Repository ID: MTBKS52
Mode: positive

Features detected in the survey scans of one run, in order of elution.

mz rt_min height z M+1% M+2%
182.955 10.09 1.0e1 - - -
125.974 10.09 7.1e0 - - -
139.987 10.10 2.4e1 - - -
129.951 10.10 9.1e0 - - -
111.123 10.10 6.1e0 - - -
149.943 10.10 8.1e0 - - -
109.023 10.10 3.0e0 - - -
139.992 10.11 2.6e1 - - -
113.015 10.11 1.4e1 - - -
258.892 10.11 1.2e1 - - -
185.986 10.12 5.1e0 - - -
101.511 10.13 4.9e0 - - -
159.959 10.14 1.2e1 - - -
191.181 10.15 2.2e1 - - -
366.147 10.15 1.8e1 - - -
346.299 10.16 3.9e1 - - -
115.969 10.16 2.0e1 - - -
159.970 10.16 1.4e1 - - -
136.123 10.16 6.1e0 - - -
715.318 10.16 3.0e0 - - -
337.238 10.17 3.2e1 - - -
659.359 10.17 2.4e1 - - -
297.248 10.17 1.6e1 - - -
101.965 10.17 4.1e0 - - -
112.515 10.18 1.4e1 - - -
110.976 10.18 3.7e0 - - -
196.005 10.18 3.0e0 - - -
135.119 10.19 1.9e1 - - -
382.252 10.19 5.1e0 - - -
139.024 10.19 4.1e0 - - -
497.309 10.20 3.1e1 - - -
112.520 10.20 1.7e1 - - -
171.990 10.20 1.2e1 - - -
367.148 10.21 2.4e1 - - -
699.363 10.21 2.4e1 - - -
354.279 10.21 1.6e1 - - -
163.992 10.21 7.1e0 - - -
110.019 10.21 4.0e1 - - -
184.984 10.21 3.6e1 - - -
381.262 10.21 2.8e1 - - -
731.289 10.21 1.4e1 - - -
153.985 10.21 9.1e0 - - -
366.642 10.21 7.1e0 - - -
147.966 10.21 6.1e0 - - -
143.958 10.22 2.4e1 - - -
695.414 10.22 1.2e1 - - -
100.012 10.22 1.1e1 - - -
223.995 10.22 9.1e0 - - -
114.970 10.22 8.1e0 - - -
101.064 10.23 4.6e0 - - -
151.982 10.23 3.0e0 - - -
111.982 10.24 1.8e1 - - -
236.946 10.24 9.1e0 - - -
111.115 10.24 6.1e0 - - -
144.985 10.24 5.1e0 - - -
390.328 10.25 3.2e1 - - -
415.207 10.25 2.3e1 - - -
335.256 10.25 1.9e1 - - -
113.020 10.25 1.3e1 - - -
126.964 10.25 6.1e0 - - -
124.953 10.25 5.9e0 - - -
167.982 10.25 4.1e0 - - -
730.276 10.27 2.1e1 - - -
101.505 10.27 5.7e0 - - -
390.323 10.27 3.5e1 - - -
145.959 10.27 9.1e0 - - -
254.920 10.27 6.1e0 - - -
101.509 10.27 5.1e0 - - -
111.985 10.28 1.6e1 - - -
112.519 10.28 1.4e1 - - -
144.982 10.28 8.9e0 - - -
114.017 10.28 7.1e0 - - -
124.970 10.28 3.0e0 - - -
694.402 10.29 2.5e1 - - -
573.212 10.29 3.0e0 - - -
540.293 10.31 3.0e0 - - -
115.965 10.32 2.6e1 - - -
730.294 10.32 1.7e1 - - -
114.975 10.32 8.1e0 - - -
346.294 10.33 3.5e1 - - -
111.983 10.33 2.0e1 - - -
112.969 10.33 1.5e1 - - -
101.067 10.33 7.1e0 - - -
492.275 10.34 1.2e1 - - -
127.978 10.34 3.0e0 - - -
140.995 10.35 2.1e1 - - -
337.231 10.35 1.6e1 - - -
287.605 10.35 3.0e0 - - -
100.509 10.36 2.8e1 - - -
158.005 10.36 1.6e1 - - -
156.991 10.36 1.0e1 - - -
130.009 10.37 1.0e1 - - -
412.211 10.37 5.1e0 - - -
128.030 10.37 3.0e0 - - -
141.994 10.38 1.3e1 - - -
135.116 10.38 1.1e1 - - -
101.073 10.38 5.1e0 - - -
111.520 10.38 2.7e1 - - -
297.256 10.38 7.1e0 - - -
149.028 10.38 6.3e0 - - -
139.028 10.38 4.1e0 - - -
130.966 10.39 4.1e1 - - -
274.859 10.39 7.1e0 - - -
143.964 10.40 2.1e1 - - -
497.311 10.40 1.9e1 - - -
163.987 10.41 6.1e0 - - -
110.021 10.42 3.1e1 - - -
182.980 10.42 1.9e1 - - -
115.966 10.42 1.9e1 - - -
515.310 10.42 8.1e0 - - -
165.999 10.42 8.1e0 - - -
125.968 10.42 5.1e0 - - -
121.098 10.42 3.0e0 - - -
367.153 10.43 2.8e1 - - -
156.978 10.43 1.7e1 - - -
159.972 10.43 1.4e1 - - -
151.098 10.43 6.8e0 - - -
109.518 10.43 4.1e0 - - -
365.641 10.43 6.1e0 - - -
143.038 10.43 4.3e0 - - -
730.283 10.44 3.7e1 - - -
390.314 10.44 2.6e1 - - -
404.338 10.44 9.1e0 - - -
130.970 10.46 3.9e1 - - -
100.507 10.46 2.6e1 - - -
135.121 10.46 1.2e1 - - -
117.969 10.46 6.1e0 - - -
102.131 10.46 4.1e0 - - -
335.259 10.47 3.5e1 - - -
660.372 10.47 1.2e1 - - -
699.360 10.48 3.9e1 - - -
297.242 10.48 8.1e0 - - -
223.998 10.48 6.1e0 - - -
390.327 10.49 2.5e1 - - -
405.343 10.49 6.1e0 - - -
253.895 10.49 4.1e0 - - -
102.098 10.49 3.0e0 - - -
112.961 10.49 1.2e1 - - -
114.018 10.49 5.1e0 - - -
335.264 10.50 2.8e1 - - -
111.523 10.50 2.2e1 - - -
381.263 10.50 2.0e1 - - -
111.985 10.50 1.6e1 - - -
659.364 10.50 1.4e1 - - -
158.006 10.50 1.3e1 - - -
571.259 10.50 6.1e0 - - -
699.350 10.51 3.0e1 - - -
184.985 10.51 2.7e1 - - -
125.968 10.51 5.1e0 - - -
112.516 10.52 1.4e1 - - -
253.209 10.52 5.7e0 - - -
213.890 10.52 5.1e0 - - -
109.514 10.52 4.1e0 - - -
596.305 10.52 4.1e0 - - -
280.908 10.52 3.0e0 - - -
730.289 10.53 4.1e1 - - -
694.404 10.53 3.8e1 1 61 -
261.220 10.53 1.2e1 - - -
101.071 10.53 8.1e0 - - -
367.145 10.54 2.3e1 - - -
159.963 10.54 1.4e1 - - -
700.348 10.54 1.2e1 - - -
117.962 10.54 8.1e0 - - -
110.525 10.54 7.1e0 - - -
143.038 10.54 5.1e0 - - -
182.983 10.54 2.0e1 - - -
492.277 10.54 1.7e1 - - -
140.993 10.54 1.4e1 - - -
101.509 10.54 8.1e0 - - -
731.277 10.55 2.0e1 - - -
111.980 10.55 1.6e1 - - -
500.322 10.56 3.5e0 - - -
140.960 10.57 8.3e0 - - -
142.983 10.57 8.1e0 - - -
131.969 10.57 5.1e0 - - -
137.966 10.57 4.1e0 - - -
157.998 10.58 1.1e1 - - -
130.013 10.58 8.1e0 - - -
115.967 10.59 2.4e1 - - -
492.284 10.59 2.0e1 - - -
390.320 10.59 1.6e1 - - -
368.146 10.60 8.1e0 - - -
109.522 10.60 4.1e0 - - -
335.270 10.61 2.0e1 - - -
116.979 10.62 4.1e0 - - -
110.522 10.63 7.1e0 - - -
147.978 10.63 5.3e0 - - -
241.888 10.64 2.6e1 - - -
111.520 10.64 2.5e1 - - -
258.889 10.64 1.1e1 - - -
153.988 10.64 7.1e0 - - -
124.956 10.64 5.1e0 - - -
101.068 10.64 5.1e0 - - -
102.130 10.65 5.1e0 - - -
101.005 10.65 4.1e0 - - -
515.340 10.65 4.1e0 - - -
469.152 10.66 4.1e0 - - -
153.018 10.66 3.5e0 - - -
109.017 10.67 4.1e0 - - -
109.518 10.67 4.1e0 - - -
